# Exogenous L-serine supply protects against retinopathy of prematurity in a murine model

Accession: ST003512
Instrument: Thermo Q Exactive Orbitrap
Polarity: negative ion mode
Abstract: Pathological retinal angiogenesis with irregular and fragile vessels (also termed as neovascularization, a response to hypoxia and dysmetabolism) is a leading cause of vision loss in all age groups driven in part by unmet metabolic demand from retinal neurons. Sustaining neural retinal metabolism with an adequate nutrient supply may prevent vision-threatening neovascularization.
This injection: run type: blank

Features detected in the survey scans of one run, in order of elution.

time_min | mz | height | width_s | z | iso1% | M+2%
16.64 | 69.927 | 9.3e3 | 17 | - | - | -
16.64 | 134.061 | 9.2e3 | 16 | - | - | -
16.64 | 195.912 | 9.0e3 | 22 | - | - | -
16.64 | 309.152 | 8.8e3 | 25 | - | - | -
16.64 | 285.798 | 8.2e3 | 26 | - | - | -
16.64 | 78.364 | 7.9e3 | 12 | - | - | -
16.64 | 516.735 | 7.6e3 | 8 | - | - | -
16.64 | 374.823 | 7.5e3 | 13 | - | - | -
16.64 | 115.593 | 7.5e3 | 16 | - | - | -
16.64 | 560.698 | 7.4e3 | 8 | - | - | -
16.64 | 160.928 | 7.1e3 | 8 | - | - | -
16.64 | 502.735 | 7.0e3 | 7 | - | - | -
16.64 | 629.339 | 6.2e3 | 26 | - | - | -
16.64 | 139.937 | 6.0e3 | 11 | - | - | -
16.64 | 97.958 | 5.5e3 | 15 | - | - | -
16.64 | 538.716 | 5.4e3 | 13 | - | - | -
16.67 | 271.863 | 3.3e4 | 19 | - | - | -
16.67 | 139.006 | 2.8e4 | 33 | - | - | -
16.67 | 544.735 | 2.0e4 | 15 | - | - | -
16.67 | 287.833 | 2.0e4 | 17 | - | - | -
16.67 | 196.893 | 1.8e4 | 17 | - | - | -
16.67 | 516.746 | 1.7e4 | 9 | - | - | -
16.67 | 274.952 | 1.3e4 | 13 | - | - | -
16.67 | 224.876 | 1.3e4 | 22 | - | - | -
16.67 | 396.805 | 1.2e4 | 14 | - | - | -
16.67 | 338.850 | 1.2e4 | 16 | - | - | -
16.67 | 421.777 | 1.2e4 | 15 | - | - | -
16.67 | 262.877 | 1.1e4 | 24 | - | - | -
16.67 | 237.906 | 9.9e3 | 17 | - | - | -
16.67 | 278.844 | 9.9e3 | 22 | - | - | -
16.67 | 88.501 | 9.8e3 | 44 | - | - | -
16.67 | 100.694 | 9.2e3 | 23 | - | - | -
16.67 | 337.905 | 8.8e3 | 8 | - | - | -
16.67 | 354.002 | 8.5e3 | 23 | - | - | -
16.67 | 440.756 | 7.9e3 | 17 | - | - | -
16.67 | 498.819 | 7.7e3 | 9 | - | - | -
16.67 | 157.335 | 7.1e3 | 12 | - | - | -
16.67 | 588.699 | 6.9e3 | 19 | - | - | -
16.67 | 279.706 | 6.5e3 | 26 | - | - | -
16.67 | 294.764 | 6.5e3 | 23 | - | - | -
16.67 | 67.334 | 6.5e3 | 9 | - | - | -
16.67 | 91.717 | 6.5e3 | 12 | - | - | -
16.67 | 187.241 | 6.4e3 | 25 | - | - | -
16.67 | 762.651 | 6.3e3 | 11 | - | - | -
16.67 | 828.601 | 6.0e3 | 11 | - | - | -
16.67 | 283.136 | 5.5e3 | 27 | - | - | -
16.69 | 456.819 | 2.0e4 | 31 | - | - | -
16.69 | 207.011 | 1.4e4 | 41 | - | - | -
16.69 | 112.936 | 1.1e4 | 20 | - | - | -
16.69 | 273.882 | 8.7e3 | 30 | - | - | -
16.69 | 213.011 | 8.2e3 | 13 | - | - | -
16.69 | 314.802 | 7.6e3 | 22 | - | - | -
16.69 | 254.880 | 7.6e3 | 23 | - | - | -
16.69 | 293.178 | 7.3e3 | 31 | - | - | -
16.69 | 255.879 | 7.1e3 | 58 | - | - | -
16.69 | 224.897 | 6.7e3 | 14 | - | - | -
16.69 | 313.003 | 6.5e3 | 17 | - | - | -
16.69 | 629.332 | 6.3e3 | 26 | - | - | -
16.69 | 314.167 | 6.1e3 | 38 | - | - | -
16.69 | 95.984 | 6.0e3 | 22 | - | - | -
16.69 | 78.394 | 5.8e3 | 23 | - | - | -
16.69 | 115.938 | 5.6e3 | 38 | - | - | -
16.71 | 338.886 | 1.7e4 | 15 | - | - | -
16.71 | 115.002 | 9.9e3 | 18 | - | - | -
16.71 | 323.167 | 9.8e3 | 25 | - | - | -
16.71 | 118.997 | 9.8e3 | 31 | - | - | -
16.71 | 222.080 | 8.6e3 | 26 | - | - | -
16.71 | 68.013 | 8.1e3 | 11 | - | - | -
16.71 | 74.023 | 8.0e3 | 34 | - | - | -
16.71 | 418.787 | 7.9e3 | 34 | - | - | -
16.71 | 399.795 | 6.6e3 | 12 | - | - | -
16.71 | 226.875 | 5.6e3 | 13 | - | - | -
16.74 | 236.901 | 2.2e4 | 22 | - | - | -
16.74 | 254.920 | 1.7e4 | 16 | - | - | -
16.74 | 402.813 | 1.1e4 | 33 | - | - | -
16.74 | 274.890 | 9.6e3 | 27 | - | - | -
16.74 | 78.396 | 8.1e3 | 12 | - | - | -
16.74 | 575.418 | 7.6e3 | 11 | - | - | -
16.74 | 245.042 | 7.2e3 | 20 | - | - | -
16.74 | 115.592 | 7.0e3 | 24 | - | - | -
16.74 | 101.023 | 6.7e3 | 48 | - | - | -
16.74 | 285.019 | 6.4e3 | 11 | - | - | -
16.76 | 254.912 | 3.6e4 | 20 | - | - | -
16.76 | 273.890 | 3.2e4 | 31 | - | - | -
16.76 | 290.841 | 2.8e4 | 22 | - | - | -
16.76 | 175.945 | 2.3e4 | 16 | - | - | -
16.76 | 88.987 | 2.0e4 | 30 | - | - | -
16.76 | 270.924 | 1.9e4 | 14 | - | - | -
16.76 | 265.147 | 1.7e4 | 40 | - | - | -
16.76 | 177.902 | 1.5e4 | 31 | - | - | -
16.76 | 265.871 | 1.3e4 | 5 | - | - | -
16.76 | 394.816 | 1.1e4 | 31 | - | - | -
16.76 | 374.814 | 1.0e4 | 19 | - | - | -
16.76 | 353.214 | 1.0e4 | 23 | - | - | -
16.76 | 276.930 | 9.4e3 | 52 | - | - | -
16.76 | 400.824 | 9.3e3 | 40 | - | - | -
16.76 | 348.901 | 8.3e3 | 9 | - | - | -
16.76 | 198.953 | 7.1e3 | 19 | - | - | -
16.76 | 450.811 | 6.4e3 | 19 | - | - | -
16.78 | 253.922 | 2.7e4 | 18 | - | - | -
16.78 | 82.953 | 2.1e4 | 523 | - | - | -
16.78 | 348.911 | 2.0e4 | 14 | - | - | -
16.78 | 314.879 | 1.8e4 | 20 | - | - | -
16.78 | 406.901 | 1.4e4 | 21 | - | - | -
16.78 | 246.949 | 1.4e4 | 18 | - | - | -
16.78 | 198.982 | 1.3e4 | 15 | - | - | -
16.78 | 95.975 | 1.2e4 | 34 | - | - | -
16.78 | 604.673 | 9.5e3 | 16 | - | - | -
16.78 | 270.934 | 8.8e3 | 14 | - | - | -
16.78 | 426.888 | 7.4e3 | 10 | - | - | -
16.78 | 139.997 | 6.7e3 | 59 | - | - | -
16.78 | 109.941 | 6.6e3 | 17 | - | - | -
16.78 | 116.981 | 6.0e3 | 12 | - | - | -
16.78 | 296.868 | 5.6e3 | 7 | - | - | -
16.80 | 131.035 | 2.0e4 | 44 | - | - | -
16.80 | 176.942 | 1.7e4 | 14 | - | - | -
16.80 | 149.008 | 8.7e3 | 20 | - | - | -
16.80 | 416.863 | 7.7e3 | 19 | - | - | -
16.80 | 190.072 | 7.4e3 | 15 | - | - | -
16.80 | 322.847 | 6.3e3 | 33 | - | - | -
16.80 | 146.071 | 5.9e3 | 34 | - | - | -
16.80 | 462.372 | 5.6e3 | 33 | - | - | -
16.82 | 235.912 | 2.9e4 | 15 | - | - | -
16.82 | 294.879 | 1.8e4 | 15 | - | - | -
16.82 | 258.949 | 1.2e4 | 26 | - | - | -
16.82 | 377.824 | 6.8e3 | 7 | - | - | -
16.82 | 295.878 | 6.5e3 | 8 | - | - | -
16.85 | 513.164 | 3.1e4 | 45 | 1 | 28 | -
16.85 | 236.909 | 1.8e4 | 18 | - | - | -
16.85 | 313.889 | 1.6e4 | 16 | - | - | -
16.85 | 156.935 | 1.2e4 | 16 | - | - | -
16.85 | 390.867 | 1.1e4 | 11 | - | - | -
16.85 | 314.886 | 1.1e4 | 11 | - | - | -
16.85 | 408.877 | 8.6e3 | 11 | - | - | -
16.85 | 372.856 | 6.0e3 | 15 | - | - | -
16.85 | 234.157 | 5.8e3 | 11 | - | - | -
16.85 | 404.792 | 5.5e3 | 37 | - | - | -
16.87 | 471.117 | 1.5e4 | 42 | - | - | -
16.87 | 474.841 | 8.8e3 | 23 | - | - | -
16.89 | 396.864 | 1.2e4 | 20 | - | - | -
16.89 | 335.901 | 1.1e4 | 25 | - | - | -
16.89 | 121.020 | 6.7e3 | 108 | - | - | -
16.92 | 94.996 | 2.9e4 | 19 | - | - | -
16.92 | 486.135 | 8.9e3 | 24 | - | - | -
16.92 | 119.039 | 8.8e3 | 44 | - | - | -
16.92 | 414.874 | 8.5e3 | 12 | - | - | -
16.92 | 136.990 | 6.0e3 | 31 | - | - | -
16.92 | 577.125 | 5.9e3 | 23 | - | - | -
16.94 | 208.933 | 2.3e4 | 72 | - | - | -
16.94 | 337.897 | 9.6e3 | 40 | - | - | -
16.94 | 163.023 | 5.9e3 | 43 | - | - | -
16.94 | 591.141 | 5.4e3 | 15 | - | - | -
16.96 | 563.109 | 7.4e3 | 30 | - | - | -
16.96 | 205.070 | 6.0e3 | 80 | - | - | -
17.01 | 183.999 | 1.5e4 | 168 | - | - | -
17.01 | 890.280 | 7.9e3 | 14 | - | - | -
17.01 | 109.990 | 6.1e3 | 26 | - | - | -
17.01 | 222.078 | 6.0e3 | 32 | - | - | -
17.01 | 348.933 | 5.8e3 | 26 | - | - | -
17.03 | 258.920 | 1.1e4 | 85 | - | - | -
17.03 | 210.930 | 9.8e3 | 32 | - | - | -
17.05 | 166.053 | 3.5e4 | 124 | 1 | 10 | -
17.05 | 145.051 | 1.8e4 | 19 | - | - | -
17.05 | 146.044 | 1.1e4 | 56 | - | - | -
17.05 | 160.050 | 5.4e3 | 26 | - | - | -
17.10 | 94.963 | 2.8e4 | 16 | - | - | -
17.10 | 317.873 | 2.3e4 | 16 | - | - | -
17.10 | 175.060 | 6.0e3 | 14 | - | - | -
17.12 | 339.855 | 7.0e3 | 15 | - | - | -
17.17 | 94.962 | 2.8e4 | 5 | - | - | -
17.17 | 172.997 | 1.5e4 | 21 | - | - | -
17.17 | 154.980 | 8.8e3 | 32 | - | - | -
17.17 | 164.034 | 7.8e3 | 37 | - | - | -
17.17 | 84.797 | 6.4e3 | 50 | - | - | -
17.21 | 135.028 | 2.5e4 | 273 | - | - | -
17.24 | 94.963 | 2.6e4 | 7 | - | - | -
17.24 | 118.992 | 8.0e3 | 26 | - | - | -
17.24 | 175.061 | 6.8e3 | 18 | - | - | -
17.26 | 172.916 | 2.1e4 | 10 | - | - | -
17.26 | 250.980 | 6.4e3 | 61 | - | - | -
17.26 | 294.764 | 5.7e3 | 58 | - | - | -
17.26 | 214.938 | 5.5e3 | 109 | - | - | -
17.28 | 136.935 | 1.3e4 | 32 | - | - | -
17.28 | 154.061 | 7.1e3 | 32 | - | - | -
17.28 | 149.045 | 7.0e3 | 42 | - | - | -
17.28 | 68.013 | 5.5e3 | 41 | - | - | -
17.31 | 274.879 | 8.7e3 | 34 | - | - | -
17.31 | 372.864 | 6.0e3 | 77 | - | - | -
17.31 | 321.100 | 6.0e3 | 57 | - | - | -
17.33 | 216.920 | 8.3e3 | 36 | - | - | -
17.33 | 78.396 | 6.1e3 | 21 | - | - | -
17.33 | 297.767 | 5.9e3 | 41 | - | - | -
17.38 | 102.055 | 7.1e3 | 21 | - | - | -
17.40 | 94.962 | 3.1e4 | 10 | - | - | -
17.40 | 172.915 | 2.5e4 | 5 | - | - | -
17.40 | 124.006 | 1.7e4 | 215 | - | - | -
17.40 | 176.928 | 1.6e4 | 40 | - | - | -
17.40 | 154.911 | 9.7e3 | 18 | - | - | -
17.40 | 118.992 | 9.0e3 | 10 | - | - | -
17.40 | 286.911 | 7.8e3 | 62 | - | - | -
